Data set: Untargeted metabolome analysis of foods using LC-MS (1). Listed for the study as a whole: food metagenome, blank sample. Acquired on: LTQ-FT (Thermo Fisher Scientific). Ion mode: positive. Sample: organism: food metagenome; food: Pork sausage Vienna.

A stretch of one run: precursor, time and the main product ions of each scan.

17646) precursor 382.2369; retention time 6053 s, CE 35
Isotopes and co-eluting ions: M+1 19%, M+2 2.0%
|m/e|Rel. Int.|
|:---|:---|
|126.041|52|
|134.960|433|
|135.967|51|
|161.052|125|
|173.049|68|
|175.133|42|
|185.031|72|
|187.084|249|
|188.094|52|
|201.051|67|
|217.264|85|
|239.100|45|
|260.252|45|
|283.186|999|
|284.193|410|
|285.209|45|
|293.223|50|
|294.230|44|
|311.207|256|
|312.184|136|
|313.292|308|
|314.350|197|

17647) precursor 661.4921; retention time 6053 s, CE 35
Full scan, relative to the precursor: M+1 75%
|m/e|Rel. Int.|
|:---|:---|
|525.114|49|
|615.243|46|
|625.271|94|
|643.444|999|
|644.288|95|

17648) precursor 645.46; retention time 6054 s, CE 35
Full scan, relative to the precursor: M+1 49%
|m/e|Rel. Int.|
|:---|:---|
|171.145|115|
|203.009|164|
|283.268|90|
|299.242|280|
|334.279|497|
|339.120|121|
|351.219|180|
|382.263|528|
|383.279|104|
|391.313|278|
|397.928|112|
|403.155|286|
|465.426|153|
|471.326|104|
|491.450|269|
|502.384|169|
|511.244|136|
|514.504|305|
|515.352|173|
|542.565|92|
|559.255|121|
|561.327|110|
|567.145|169|
|571.172|124|
|571.950|84|
|574.837|294|
|578.573|116|
|587.117|132|
|592.473|128|
|604.318|164|
|609.412|205|
|613.311|92|
|614.515|91|
|626.629|199|
|627.441|999|
|628.370|358|

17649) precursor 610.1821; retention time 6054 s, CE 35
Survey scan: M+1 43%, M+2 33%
|m/e|Rel. Int.|
|:---|:---|
|267.096|111|
|281.098|124|
|355.095|999|
|549.383|63|
|576.857|48|
|591.503|168|
|592.616|50|

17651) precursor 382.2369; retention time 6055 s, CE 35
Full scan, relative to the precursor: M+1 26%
|m/e|Rel. Int.|
|:---|:---|
|134.916|390|
|135.973|46|
|161.008|96|
|173.047|106|
|175.094|53|
|185.074|72|
|187.029|263|
|188.108|56|
|189.099|43|
|201.143|109|
|217.187|83|
|239.141|53|
|256.934|43|
|283.119|999|
|284.260|389|
|293.257|41|
|294.188|41|
|311.202|323|
|312.187|89|
|313.226|423|
|314.334|184|

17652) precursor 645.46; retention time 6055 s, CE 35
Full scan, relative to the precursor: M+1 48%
|m/e|Rel. Int.|
|:---|:---|
|208.037|227|
|251.169|358|
|264.321|78|
|299.370|63|
|335.180|265|
|382.110|309|
|403.405|299|
|414.510|252|
|417.335|83|
|425.301|44|
|439.398|72|
|445.462|162|
|463.233|82|
|465.244|188|
|475.503|42|
|476.960|136|
|491.066|272|
|495.386|76|
|497.705|166|
|498.572|162|
|509.047|250|
|522.007|188|
|541.529|818|
|542.860|232|
|544.218|91|
|560.492|114|
|576.813|121|
|578.611|180|
|585.263|135|
|600.187|267|
|601.347|61|
|627.227|999|

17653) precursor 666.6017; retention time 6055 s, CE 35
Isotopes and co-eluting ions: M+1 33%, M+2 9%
|m/e|Rel. Int.|
|:---|:---|
|337.258|50|
|382.326|46|
|389.206|59|
|401.469|43|
|404.433|67|
|415.173|60|
|478.482|45|
|479.363|52|
|486.932|76|
|495.425|45|
|511.194|49|
|519.249|49|
|530.076|67|
|530.909|49|
|539.574|44|
|540.582|54|
|543.868|48|
|582.223|247|
|583.378|56|
|596.182|88|
|597.322|145|
|607.624|45|
|623.490|79|
|630.677|92|
|631.549|259|
|635.424|60|
|639.500|58|
|649.398|999|
|650.680|74|

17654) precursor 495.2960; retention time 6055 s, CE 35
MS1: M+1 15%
|m/e|Rel. Int.|
|:---|:---|
|382.366|999|
|477.371|63|

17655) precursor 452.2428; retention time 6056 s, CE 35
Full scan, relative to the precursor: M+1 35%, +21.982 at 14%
|m/e|Rel. Int.|
|:---|:---|
|287.198|68|
|293.351|54|
|298.307|208|
|310.999|45|
|321.228|130|
|339.143|399|
|349.275|535|
|367.226|999|
|396.248|52|
|421.446|277|
|434.281|749|

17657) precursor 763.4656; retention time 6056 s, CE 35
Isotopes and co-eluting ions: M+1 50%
|m/e|Rel. Int.|
|:---|:---|
|232.211|142|
|305.076|124|
|321.385|104|
|325.679|127|
|349.228|113|
|397.271|93|
|453.113|168|
|460.459|96|
|492.138|110|
|495.242|89|
|507.252|89|
|537.591|123|
|583.297|238|
|584.637|184|
|598.482|128|
|605.332|214|
|616.738|85|
|621.940|200|
|631.643|109|
|640.963|210|
|648.913|130|
|649.620|150|
|660.389|236|
|678.282|216|
|681.633|93|
|689.337|143|
|693.518|294|
|716.594|392|
|717.582|285|
|719.626|193|
|729.370|105|
|731.698|234|
|744.512|276|
|745.393|999|
|746.427|385|
|747.610|340|

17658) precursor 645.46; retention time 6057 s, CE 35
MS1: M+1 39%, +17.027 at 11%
|m/e|Rel. Int.|
|:---|:---|
|268.175|66|
|293.146|49|
|334.261|281|
|336.195|95|
|337.186|41|
|343.307|43|
|362.742|76|
|377.220|135|
|457.258|51|
|462.973|54|
|465.224|186|
|473.571|86|
|491.340|43|
|511.374|48|
|514.394|74|
|517.236|65|
|542.769|44|
|556.426|47|
|559.786|68|
|572.337|46|
|585.359|134|
|598.674|59|
|603.497|91|
|609.402|141|
|613.518|158|
|627.380|999|
|641.783|43|

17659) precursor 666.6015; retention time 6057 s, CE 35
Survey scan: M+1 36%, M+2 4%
|m/e|Rel. Int.|
|:---|:---|
|205.063|48|
|292.808|58|
|319.184|84|
|336.387|136|
|382.282|215|
|387.245|51|
|389.364|50|
|401.356|146|
|417.660|76|
|427.332|55|
|466.048|143|
|481.713|77|
|488.388|54|
|493.514|108|
|511.417|112|
|534.786|68|
|541.792|49|
|545.557|136|
|547.246|80|
|554.781|63|
|561.589|59|
|564.232|106|
|579.052|53|
|582.294|363|
|583.730|132|
|596.455|135|
|597.629|185|
|611.552|44|
|613.844|69|
|626.206|93|
|631.662|287|
|632.593|51|
|636.320|77|
|639.626|47|
|649.512|999|
|650.519|172|

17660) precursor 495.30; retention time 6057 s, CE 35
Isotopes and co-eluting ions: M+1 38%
|m/e|Rel. Int.|
|:---|:---|
|382.329|999|

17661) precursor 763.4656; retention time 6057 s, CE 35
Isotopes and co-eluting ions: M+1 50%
|m/e|Rel. Int.|
|:---|:---|
|237.171|62|
|265.095|113|
|305.165|80|
|327.249|141|
|383.357|77|
|388.311|79|
|419.382|75|
|436.287|100|
|448.110|62|
|449.718|59|
|460.336|99|
|467.282|676|
|482.250|71|
|485.145|91|
|491.408|109|
|508.579|69|
|510.373|152|
|540.891|68|
|545.408|85|
|583.361|164|
|612.250|130|
|615.653|94|
|639.422|86|
|679.327|61|
|686.492|122|
|696.673|60|
|703.571|99|
|707.622|146|
|721.327|912|
|726.676|60|
|729.682|225|
|732.446|72|
|745.815|545|
|746.511|999|
|747.151|326|
|748.947|85|

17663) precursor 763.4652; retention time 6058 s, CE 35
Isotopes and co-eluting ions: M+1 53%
|m/e|Rel. Int.|
|:---|:---|
|275.169|77|
|278.303|121|
|283.109|105|
|358.240|109|
|390.296|163|
|404.898|182|
|416.095|79|
|437.345|81|
|443.047|103|
|454.336|148|
|460.488|71|
|494.403|68|
|495.457|96|
|499.433|121|
|508.388|281|
|509.092|87|
|511.225|109|
|515.424|116|
|533.405|163|
|593.342|197|
|606.551|105|
|618.775|70|
|631.512|171|
|643.667|70|
|651.346|116|
|656.749|145|
|659.046|127|
|678.400|131|
|705.256|161|
|707.832|252|
|713.587|152|
|721.557|176|
|725.490|175|
|731.736|224|
|745.248|999|
|746.401|560|

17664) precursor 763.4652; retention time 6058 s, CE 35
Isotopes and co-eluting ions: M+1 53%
|m/e|Rel. Int.|
|:---|:---|
|287.017|195|
|383.468|75|
|411.087|156|
|419.462|121|
|450.290|106|
|461.195|99|
|467.316|579|
|509.239|69|
|533.311|90|
|545.389|83|
|562.347|60|
|566.161|72|
|576.486|128|
|584.658|66|
|585.454|43|
|592.288|87|
|611.181|184|
|623.642|98|
|638.545|176|
|639.443|148|
|643.694|116|
|650.877|275|
|651.636|161|
|676.538|114|
|679.547|174|
|680.469|170|
|704.075|89|
|704.894|56|
|707.167|252|
|721.309|999|
|723.845|169|
|729.693|102|
|732.900|51|
|746.676|465|

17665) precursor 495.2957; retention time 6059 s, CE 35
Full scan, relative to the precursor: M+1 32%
|m/e|Rel. Int.|
|:---|:---|
|382.426|999|
|476.421|51|
|477.457|110|

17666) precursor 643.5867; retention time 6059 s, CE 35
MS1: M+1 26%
|m/e|Rel. Int.|
|:---|:---|
|191.037|102|
|198.995|50|
|266.163|50|
|303.280|52|
|334.414|119|
|349.119|66|
|353.249|56|
|363.338|55|
|380.465|67|
|393.086|90|
|394.218|42|
|463.338|82|
|464.501|487|
|465.304|47|
|472.422|45|
|479.468|68|
|485.952|45|
|487.578|78|
|494.439|78|
|513.158|47|
|514.841|95|
|523.297|149|
|535.382|115|
|543.329|143|
|559.644|123|
|570.441|95|
|577.087|108|
|577.817|50|
|595.329|203|
|598.126|82|
|599.727|58|
|608.144|231|
|609.027|205|
|626.372|999|
|627.336|477|

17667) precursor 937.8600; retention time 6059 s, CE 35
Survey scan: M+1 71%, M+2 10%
|m/e|Rel. Int.|
|:---|:---|
|273.062|75|
|294.362|131|
|305.878|41|
|328.247|238|
|407.338|41|
|417.148|999|
|431.161|262|
|433.012|152|
|435.330|106|
|438.442|56|
|467.180|156|
|472.118|56|
|485.050|115|
|575.784|114|
|588.500|119|
|627.701|94|
|632.703|78|
|653.434|197|
|685.481|48|
|712.159|49|
|713.700|49|
|718.823|254|
|802.983|84|
|817.802|50|
|820.545|103|
|824.356|49|
|852.422|97|
|887.423|83|
|889.780|117|
|891.583|101|
|919.567|303|
|920.530|219|

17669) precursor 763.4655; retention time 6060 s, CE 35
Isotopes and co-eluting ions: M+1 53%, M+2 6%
|m/e|Rel. Int.|
|:---|:---|
|302.817|142|
|362.887|100|
|408.438|60|
|418.053|55|
|452.211|57|
|463.375|196|
|467.373|99|
|480.670|87|
|481.420|200|
|490.320|152|
|493.341|217|
|505.553|250|
|523.339|108|
|533.266|67|
|542.521|81|
|555.590|66|
|563.061|60|
|567.528|58|
|589.406|118|
|610.513|79|
|625.840|65|
|641.596|138|
|642.799|491|
|660.658|286|
|677.820|206|
|678.470|127|
|703.475|238|
|714.651|230|
|719.479|64|
|725.528|121|
|727.628|201|
|735.969|93|
|744.732|509|
|745.525|999|
|746.793|69|
|747.813|122|

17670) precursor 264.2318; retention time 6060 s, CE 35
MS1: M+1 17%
|m/e|Rel. Int.|
|:---|:---|
|79.037|80|
|86.032|149|
|90.909|58|
|92.962|42|
|95.047|180|
|96.939|78|
|104.893|44|
|109.058|42|
|111.995|71|
|119.073|161|
|132.996|62|
|161.151|154|
|179.009|999|
|236.202|95|
|246.253|47|

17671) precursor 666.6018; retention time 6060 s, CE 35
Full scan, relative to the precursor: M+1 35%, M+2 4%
|m/e|Rel. Int.|
|:---|:---|
|311.672|91|
|336.167|51|
|372.741|60|
|430.082|81|
|433.268|66|
|441.782|67|
|446.005|86|
|464.405|96|
|467.561|105|
|483.461|58|
|486.272|89|
|498.290|80|
|508.736|64|
|518.349|110|
|529.615|89|
|530.780|192|
|531.690|42|
|540.617|63|
|550.281|70|
|553.303|50|
|556.953|78|
|565.072|54|
|575.242|56|
|589.467|66|
|596.563|88|
|606.391|117|
|616.722|45|
|623.690|96|
|638.524|85|
|648.562|999|
|649.418|302|

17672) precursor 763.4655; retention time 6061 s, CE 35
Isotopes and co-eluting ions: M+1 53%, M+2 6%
|m/e|Rel. Int.|
|:---|:---|
|280.349|83|
|298.344|347|
|367.940|91|
|382.390|628|
|383.270|999|
|435.061|324|
|438.664|207|
|460.407|245|
|467.242|519|
|468.564|94|
|491.739|157|
|509.536|119|
|512.487|101|
|536.855|75|
|546.676|377|
|569.398|672|
|575.471|117|
|578.586|306|
|598.219|138|
|611.174|676|
|621.254|131|
|634.836|101|
|643.800|592|
|721.026|361|
|721.866|159|
|745.421|104|
|746.294|931|
|747.700|365|
|753.230|188|

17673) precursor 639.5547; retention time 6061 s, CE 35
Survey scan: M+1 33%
|m/e|Rel. Int.|
|:---|:---|
|369.396|87|
|371.257|218|
|387.218|56|
|389.242|441|
|406.909|179|
|429.946|57|
|583.363|124|
|611.513|160|
|621.506|999|

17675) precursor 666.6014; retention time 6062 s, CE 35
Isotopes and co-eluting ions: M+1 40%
|m/e|Rel. Int.|
|:---|:---|
|278.087|175|
|279.194|64|
|312.198|105|
|336.281|92|
|368.220|61|
|403.390|65|
|423.384|47|
|438.344|119|
|450.092|131|
|460.467|59|
|498.156|94|
|512.994|72|
|516.557|234|
|537.532|93|
|538.314|278|
|580.668|294|
|583.505|171|
|589.297|64|
|594.825|288|
|596.111|56|
|596.831|123|
|613.457|105|
|625.620|363|
|631.600|763|
|634.482|200|
|648.345|999|
|649.273|114|

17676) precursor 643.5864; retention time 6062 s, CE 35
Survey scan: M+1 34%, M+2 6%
|m/e|Rel. Int.|
|:---|:---|
|239.041|49|
|283.112|251|
|327.207|63|
|363.124|103|
|388.851|77|
|393.723|131|
|396.142|80|
|423.155|78|
|426.227|93|
|434.161|101|
|435.470|109|
|463.380|999|
|497.067|54|
|507.135|70|
|524.670|70|
|539.276|74|
|568.904|40|
|569.568|116|
|573.341|118|
|574.675|144|
|583.821|40|
|587.152|74|
|591.552|69|
|597.416|68|
|601.931|46|
|611.495|188|
|615.626|47|
|624.819|103|
|625.607|701|
|626.573|189|

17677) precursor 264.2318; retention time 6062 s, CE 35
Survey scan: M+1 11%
|m/e|Rel. Int.|
|:---|:---|
|82.937|51|
|85.924|168|
|90.959|53|
|93.051|51|
|94.905|236|
|97.012|67|
|104.946|103|
|107.060|51|
|109.075|72|
|112.037|171|
|119.048|149|
|120.936|55|
|132.937|83|
|137.007|50|
|161.047|198|
|179.107|999|
|236.236|79|
|246.229|53|

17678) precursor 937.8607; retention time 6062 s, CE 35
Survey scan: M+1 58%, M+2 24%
|m/e|Rel. Int.|
|:---|:---|
|417.114|999|
|431.151|447|
|433.477|58|
|434.186|41|
|435.432|76|
|445.116|74|
|449.026|122|
|456.131|75|
|473.286|51|
|475.145|46|
|518.382|63|
|547.444|62|
|549.237|50|
|685.466|286|
|767.494|56|
|779.368|51|
|816.725|83|
|823.332|102|
|824.142|61|
|826.719|50|
|827.621|78|
|833.672|181|
|839.972|90|
|852.127|183|
|864.269|146|
|867.959|57|
|870.706|64|
|875.836|62|
|876.489|74|
|879.421|52|
|894.375|100|
|899.703|43|
|919.981|278|

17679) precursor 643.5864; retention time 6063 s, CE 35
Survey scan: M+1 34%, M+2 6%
|m/e|Rel. Int.|
|:---|:---|
|218.040|75|
|259.053|207|
|273.193|53|
|301.090|171|
|304.192|44|
|346.243|71|
|357.040|90|
|386.227|83|
|394.372|71|
|463.150|117|
|464.548|557|
|472.667|364|
|498.258|114|
|504.604|102|
|505.553|176|
|514.359|385|
|523.366|72|
|551.247|456|
|555.582|306|
|563.221|87|
|595.089|44|
|609.338|922|
|616.335|104|
|625.338|45|
|626.231|999|
|627.482|774|

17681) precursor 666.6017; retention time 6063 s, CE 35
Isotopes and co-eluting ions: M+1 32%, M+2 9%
|m/e|Rel. Int.|
|:---|:---|
|212.157|55|
|310.285|73|
|339.155|56|
|380.245|47|
|384.344|55|
|412.143|96|
|433.478|66|
|435.185|96|
|471.769|54|
|474.945|103|
|495.136|56|
|498.358|132|
|511.230|140|
|518.677|91|
|525.334|102|
|543.246|84|
|553.002|48|
|558.892|76|
|564.175|51|
|568.375|56|
|570.648|76|
|578.522|95|
|582.143|129|
|583.679|74|
|596.399|224|
|599.416|66|
|603.128|126|
|607.542|50|
|620.369|159|
|621.900|57|
|630.375|175|
|635.307|150|
|643.844|79|
|648.361|999|
|649.203|386|
|649.909|62|

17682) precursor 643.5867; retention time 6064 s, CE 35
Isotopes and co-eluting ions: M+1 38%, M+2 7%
|m/e|Rel. Int.|
|:---|:---|
|270.925|57|
|283.078|60|
|287.071|47|
|463.310|999|
|464.375|84|
|481.359|51|
|499.752|44|
|542.655|95|
|555.630|75|
|558.150|59|
|565.261|84|
|569.308|109|
|598.465|50|
|604.511|49|
|607.574|90|
|611.315|117|
|612.234|93|
|624.841|145|
|625.528|835|
|626.456|100|

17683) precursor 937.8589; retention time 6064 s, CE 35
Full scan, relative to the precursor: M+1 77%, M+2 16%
|m/e|Rel. Int.|
|:---|:---|
|342.853|107|
|374.212|467|
|378.131|292|
|390.194|90|
|417.160|999|
|430.720|225|
|435.285|210|
|449.537|166|
|458.019|126|
|465.378|387|
|517.489|187|
|591.208|150|
|625.344|280|
|765.391|118|
|791.972|552|
|806.677|601|
|865.750|609|
|894.872|447|
|905.290|726|
|909.647|784|
|919.915|132|
|920.732|522|

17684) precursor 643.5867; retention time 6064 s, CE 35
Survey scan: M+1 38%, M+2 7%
|m/e|Rel. Int.|
|:---|:---|
|218.229|146|
|283.098|120|
|300.312|102|
|308.839|111|
|313.191|135|
|364.247|104|
|377.344|135|
|382.226|170|
|393.379|126|
|427.357|123|
|435.403|82|
|439.210|428|
|445.441|176|
|457.050|99|
|461.530|224|
|464.282|376|
|479.199|163|
|479.869|200|
|493.478|70|
|509.080|112|
|515.680|272|
|530.326|424|
|551.630|183|
|553.345|110|
|554.708|88|
|556.617|83|
|559.688|116|
|569.237|61|
|570.436|93|
|595.489|128|
|596.768|357|
|597.921|96|
|625.433|76|
|626.467|999|
|627.592|552|
|632.751|142|

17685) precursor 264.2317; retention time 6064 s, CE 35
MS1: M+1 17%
|m/e|Rel. Int.|
|:---|:---|
|78.935|125|
|85.894|112|
|90.913|54|
|93.066|99|
|94.915|211|
|96.997|96|
|104.927|64|
|107.070|167|
|109.098|55|
|111.978|189|
|119.015|143|
|120.910|91|
|136.989|92|
|138.179|40|
|161.118|201|
|179.068|999|
|210.243|57|
|236.252|45|

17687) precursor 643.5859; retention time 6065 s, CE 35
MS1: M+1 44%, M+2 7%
|m/e|Rel. Int.|
|:---|:---|
|321.924|43|
|331.076|69|
|357.827|168|
|378.319|53|
|391.028|86|
|392.079|115|
|405.660|101|
|425.223|87|
|428.501|101|
|443.468|123|
|463.272|999|
|464.347|107|
|497.437|101|
|507.006|44|
|521.156|46|
|523.103|57|
|556.334|109|
|558.684|43|
|559.774|86|
|597.523|110|
|598.319|117|
|608.904|61|
|623.559|43|
|625.576|519|
|626.500|197|

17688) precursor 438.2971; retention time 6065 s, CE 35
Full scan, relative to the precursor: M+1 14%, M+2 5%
|m/e|Rel. Int.|
|:---|:---|
|284.295|287|
|420.332|999|

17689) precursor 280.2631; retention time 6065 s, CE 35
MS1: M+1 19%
|m/e|Rel. Int.|
|:---|:---|
|245.209|448|
|249.143|43|
|263.183|999|

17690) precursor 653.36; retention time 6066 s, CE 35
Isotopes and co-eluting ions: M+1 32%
|m/e|Rel. Int.|
|:---|:---|
|213.054|75|
|229.126|47|
|259.969|41|
|312.188|43|
|383.334|244|
|389.333|52|
|392.392|221|
|394.339|503|
|397.456|42|
|401.283|118|
|402.113|52|
|420.123|81|
|427.403|48|
|437.325|46|
|439.308|148|
|443.224|80|
|446.251|89|
|454.801|52|
|455.469|93|
|465.228|48|
|483.252|56|
|540.331|809|
|550.376|313|
|568.307|999|
|599.513|48|
|612.459|40|
|634.878|111|
|635.697|365|

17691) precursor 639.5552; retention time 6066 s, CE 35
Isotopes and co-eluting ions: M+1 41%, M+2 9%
|m/e|Rel. Int.|
|:---|:---|
|369.233|78|
|371.380|162|
|387.268|51|
|389.315|417|
|554.245|50|
|582.295|58|
|583.382|119|
|595.393|44|
|611.564|242|
|620.991|78|
|621.615|999|

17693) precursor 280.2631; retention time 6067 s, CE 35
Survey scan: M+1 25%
|m/e|Rel. Int.|
|:---|:---|
|165.173|40|
|245.237|453|
|263.163|999|
